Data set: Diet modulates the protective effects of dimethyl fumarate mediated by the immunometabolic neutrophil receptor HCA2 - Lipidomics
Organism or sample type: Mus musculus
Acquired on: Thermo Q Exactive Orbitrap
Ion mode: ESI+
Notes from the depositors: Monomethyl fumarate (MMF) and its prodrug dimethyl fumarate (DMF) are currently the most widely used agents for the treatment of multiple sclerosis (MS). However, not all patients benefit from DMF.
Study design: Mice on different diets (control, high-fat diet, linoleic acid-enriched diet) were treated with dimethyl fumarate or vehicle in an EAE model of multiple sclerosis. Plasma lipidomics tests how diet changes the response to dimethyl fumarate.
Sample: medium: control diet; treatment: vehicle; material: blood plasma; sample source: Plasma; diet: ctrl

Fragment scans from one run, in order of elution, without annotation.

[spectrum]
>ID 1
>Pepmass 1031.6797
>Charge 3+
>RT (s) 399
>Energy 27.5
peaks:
222.5746(0.10)
309.2790(1.00)
310.2841(0.18)
420.0947(0.12)
614.6241(0.11)
689.5519(0.12)
864.7175(0.15)
1800.8076(0.16)

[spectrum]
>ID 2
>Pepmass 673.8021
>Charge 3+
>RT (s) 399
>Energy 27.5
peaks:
219.7709(0.27)
284.5202(0.27)
307.2656(0.31)
309.2801(1.00)
411.7502(0.32)
821.9960(0.34)
1131.6921(0.38)
1998.8683(0.52)

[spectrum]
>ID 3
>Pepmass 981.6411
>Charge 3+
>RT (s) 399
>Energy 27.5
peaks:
309.2797(1.00)
310.2836(0.25)
507.1273(0.15)
750.9043(0.10)
1600.4368(0.12)
1600.9149(0.13)

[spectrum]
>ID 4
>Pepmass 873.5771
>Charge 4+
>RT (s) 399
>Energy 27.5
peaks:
280.8314(0.07)
309.2800(1.00)
310.2844(0.20)
351.5655(0.08)
444.9983(0.09)
689.7847(0.10)
1010.6407(0.12)

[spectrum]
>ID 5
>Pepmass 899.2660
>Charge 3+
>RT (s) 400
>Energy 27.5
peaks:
239.1485(0.02)
283.1751(0.02)
309.2796(1.00)
310.2831(0.16)
327.2023(0.02)

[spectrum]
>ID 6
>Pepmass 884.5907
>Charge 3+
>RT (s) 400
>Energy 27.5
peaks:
239.1492(0.03)
283.1762(0.03)
283.2644(0.02)
309.2797(1.00)
310.2829(0.18)
327.2015(0.02)
331.1765(0.03)
353.3062(0.02)

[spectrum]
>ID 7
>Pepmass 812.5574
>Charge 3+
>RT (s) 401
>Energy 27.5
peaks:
177.1122(0.14)
184.0733(0.12)
186.3671(0.03)
283.2640(0.86)
284.2681(0.10)
309.2798(1.00)
310.2816(0.25)
311.2929(0.04)
357.0423(0.04)
460.7124(0.04)
751.4720(0.05)
1327.5024(0.06)

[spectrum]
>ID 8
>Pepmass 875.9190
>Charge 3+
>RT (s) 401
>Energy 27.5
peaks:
184.0735(0.08)
283.2636(0.69)
284.2656(0.11)
309.2794(1.00)
310.2837(0.20)
311.2930(0.06)
327.2026(0.06)
382.0700(0.06)
458.0375(0.06)
602.5930(0.07)
789.4570(0.08)
1344.1849(0.07)
1903.3479(0.08)
2008.7083(0.08)

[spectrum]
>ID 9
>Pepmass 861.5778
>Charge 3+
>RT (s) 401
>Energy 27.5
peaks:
177.1124(0.18)
201.0135(0.05)
254.9876(0.06)
283.2639(0.63)
284.2678(0.08)
309.2797(1.00)
310.2829(0.21)
371.8430(0.06)
420.2303(0.07)
511.7685(0.07)
1416.5594(0.09)

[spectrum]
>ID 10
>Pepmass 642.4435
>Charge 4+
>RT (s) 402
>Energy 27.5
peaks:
179.0105(0.26)
223.8129(0.28)
225.7642(0.26)
278.8472(0.27)
309.2813(0.90)
354.8592(0.28)
356.2241(0.37)
374.2373(0.68)
391.4521(0.32)
398.2341(0.34)
624.4675(1.00)
1297.3851(0.41)

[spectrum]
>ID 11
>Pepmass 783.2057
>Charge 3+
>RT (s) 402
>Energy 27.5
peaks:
184.0741(0.36)
283.1753(0.08)
283.2639(0.97)
284.2679(0.10)
309.2796(1.00)
310.2816(0.16)
331.3622(0.10)
398.0659(0.09)
810.2739(0.09)
926.6495(0.10)
1150.9541(0.10)
1639.9784(0.12)
1763.7249(0.12)
2163.7217(0.11)

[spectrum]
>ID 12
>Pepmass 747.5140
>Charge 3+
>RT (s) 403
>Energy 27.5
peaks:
177.1128(0.12)
221.1378(0.04)
276.3514(0.05)
307.2639(0.22)
309.2797(1.00)
310.2839(0.14)
383.3188(0.04)
488.9546(0.04)
512.2226(0.04)
564.4807(0.07)
648.0109(0.04)
688.4730(0.05)
935.0843(0.05)
2197.8867(0.06)
